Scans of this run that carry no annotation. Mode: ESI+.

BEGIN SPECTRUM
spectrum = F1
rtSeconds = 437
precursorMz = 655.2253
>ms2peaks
[655.2231,0.408]|[257.1270,0.055]|[159.0915,1.000]|[127.0503,0.125]
END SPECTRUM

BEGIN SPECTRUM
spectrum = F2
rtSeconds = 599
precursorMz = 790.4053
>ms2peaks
[773.3795,0.034]|[404.2197,0.110]|[387.1938,1.000]|[331.1312,0.640]|[175.0164,0.025]
END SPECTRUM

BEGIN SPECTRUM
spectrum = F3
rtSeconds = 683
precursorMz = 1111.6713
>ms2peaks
[1111.6687,0.959]|[568.3388,0.914]|[558.3551,0.011]|[550.3286,0.067]|[545.3422,0.293]|[544.3388,1.000]|[526.3282,0.067]|[258.1102,0.031]
[185.0765,0.055]|[184.0731,0.989]|[105.1102,0.043]|[104.1069,0.799]
END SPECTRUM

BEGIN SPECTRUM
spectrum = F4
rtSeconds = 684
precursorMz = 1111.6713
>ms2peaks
[1111.6693,0.894]|[568.3397,0.664]|[550.3300,0.044]|[544.3397,0.708]|[526.3289,0.049]|[258.1101,0.031]|[184.0735,1.000]|[104.1071,0.729]
END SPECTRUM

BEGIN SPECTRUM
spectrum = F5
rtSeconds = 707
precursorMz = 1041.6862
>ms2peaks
[1041.6855,0.830]|[1039.6709,0.060]|[546.3553,0.526]|[544.3386,0.037]|[528.3450,0.044]|[496.3400,0.686]|[478.3293,0.058]|[258.1107,0.034]
[184.0735,1.000]|[104.1071,0.732]
END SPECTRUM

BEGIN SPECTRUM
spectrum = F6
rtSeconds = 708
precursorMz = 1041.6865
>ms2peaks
[1041.6868,0.791]|[1039.6709,0.047]|[546.3555,0.477]|[528.3461,0.033]|[496.3402,0.613]|[478.3302,0.045]|[258.1108,0.027]|[184.0736,1.000]
[104.1072,0.707]
END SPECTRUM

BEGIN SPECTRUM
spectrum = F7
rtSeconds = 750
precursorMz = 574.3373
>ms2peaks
[572.3694,0.028]|[279.1587,0.486]|[205.0859,0.406]|[184.0733,0.058]|[150.0267,0.076]|[149.0233,1.000]|[104.1070,0.023]
END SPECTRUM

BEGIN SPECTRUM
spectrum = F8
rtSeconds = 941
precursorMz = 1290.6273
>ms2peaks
[1290.6274,0.287]|[1273.6003,0.058]|[974.9528,0.018]|[972.9808,0.032]|[659.2872,0.033]|[654.3307,0.217]|[637.3047,1.000]|[581.2434,0.035]
END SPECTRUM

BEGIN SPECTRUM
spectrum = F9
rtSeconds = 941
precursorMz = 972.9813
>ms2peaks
[972.9797,0.037]|[659.2867,0.070]|[654.3298,0.478]|[637.3051,1.000]|[581.2438,0.117]
END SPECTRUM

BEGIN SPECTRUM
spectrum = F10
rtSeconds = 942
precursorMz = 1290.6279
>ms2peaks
[1290.6276,0.313]|[1273.6006,0.074]|[974.9555,0.015]|[972.9813,0.032]|[659.2855,0.031]|[654.3309,0.233]|[637.3051,1.000]|[581.2435,0.043]
END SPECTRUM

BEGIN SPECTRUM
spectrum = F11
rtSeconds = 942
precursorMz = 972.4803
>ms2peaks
[659.2872,0.060]|[654.3311,0.452]|[637.3046,1.000]|[581.2439,0.103]
END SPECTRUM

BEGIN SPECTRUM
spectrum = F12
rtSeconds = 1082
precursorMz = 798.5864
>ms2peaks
[796.5840,0.137]|[413.2660,0.182]|[391.2841,0.327]|[279.1590,0.072]|[184.0733,0.897]|[167.0342,0.250]|[149.0232,1.000]|[113.1329,0.104]
[71.0854,0.041]
END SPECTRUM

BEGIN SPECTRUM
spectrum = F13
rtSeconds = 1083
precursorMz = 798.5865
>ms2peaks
[413.2664,0.165]|[391.2838,0.302]|[184.0734,1.000]|[167.0340,0.188]|[149.0233,0.666]|[113.1329,0.070]|[86.0967,0.041]
END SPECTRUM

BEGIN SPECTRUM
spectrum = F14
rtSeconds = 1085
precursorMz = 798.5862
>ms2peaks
[796.5804,0.122]|[391.2851,0.096]|[184.0735,1.000]|[149.0237,0.255]|[86.0967,0.050]
END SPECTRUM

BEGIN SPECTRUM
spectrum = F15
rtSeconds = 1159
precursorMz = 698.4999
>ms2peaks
[698.4973,0.285]|[184.0733,0.109]|[119.0858,1.000]|[91.0538,0.035]
END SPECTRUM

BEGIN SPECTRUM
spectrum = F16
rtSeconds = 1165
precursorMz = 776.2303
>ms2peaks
[774.5978,0.132]|[445.1200,0.131]|[371.1012,0.371]|[359.0285,0.127]|[355.0702,0.346]|[299.0616,0.183]|[285.0094,0.131]|[281.0507,0.203]
[223.0639,0.272]|[184.0735,1.000]|[149.0443,0.078]|[124.0879,0.036]|[73.0467,0.202]
END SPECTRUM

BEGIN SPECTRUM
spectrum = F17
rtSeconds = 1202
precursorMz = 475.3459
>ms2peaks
[475.3444,0.747]|[321.1368,0.042]|[305.1417,0.089]|[283.0853,0.101]|[267.0900,0.165]|[265.0749,0.130]|[249.0792,0.361]|[227.0219,0.086]
[211.0275,0.183]|[209.0120,0.230]|[207.0325,0.083]|[193.0167,1.000]|[168.9440,0.046]|[166.9650,0.138]|[152.9489,0.120]|[150.9700,0.240]
[136.9541,0.159]
END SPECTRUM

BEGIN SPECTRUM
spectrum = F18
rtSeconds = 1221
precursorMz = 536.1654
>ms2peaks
[536.1656,0.140]|[519.1386,0.168]|[503.1074,0.255]|[415.0366,0.074]|[359.0306,0.042]|[344.9768,0.093]|[341.0179,0.072]|[326.9661,0.141]
[299.0621,0.547]|[297.0827,0.023]|[281.0515,1.000]|[265.0209,0.051]|[239.0954,0.049]|[225.0436,0.068]|[223.0645,0.058]|[221.0847,0.107]
[207.0324,0.085]|[167.0562,0.047]|[149.0452,0.349]|[147.0657,0.522]|[73.0468,0.306]
END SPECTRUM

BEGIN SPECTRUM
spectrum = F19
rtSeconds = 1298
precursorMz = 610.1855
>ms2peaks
[610.1835,0.800]|[577.1257,0.056]|[418.9962,0.076]|[400.9848,0.152]|[371.1013,0.046]|[355.0706,1.000]|[326.9664,0.063]|[299.0625,0.318]
[285.0103,0.469]|[281.0512,0.470]|[266.9999,0.531]|[239.0963,0.296]|[221.0852,0.671]|[167.0561,0.071]|[149.0453,0.376]|[147.0660,0.418]
[73.0469,0.980]
END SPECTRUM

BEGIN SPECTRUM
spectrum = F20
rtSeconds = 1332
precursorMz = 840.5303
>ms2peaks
[663.4529,0.382]|[551.3264,0.142]|[495.2667,0.151]|[184.0738,1.000]|[86.0967,0.051]
END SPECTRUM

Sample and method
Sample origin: Mus musculus
Mass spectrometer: impact II
Preparation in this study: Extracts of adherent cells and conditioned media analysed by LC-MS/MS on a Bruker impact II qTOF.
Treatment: exposed to B. thailandensis
Dose: MOI 200
Time: 0 h post exposure
Material: conditioned medium
Strain: RAW264.7
Dataset: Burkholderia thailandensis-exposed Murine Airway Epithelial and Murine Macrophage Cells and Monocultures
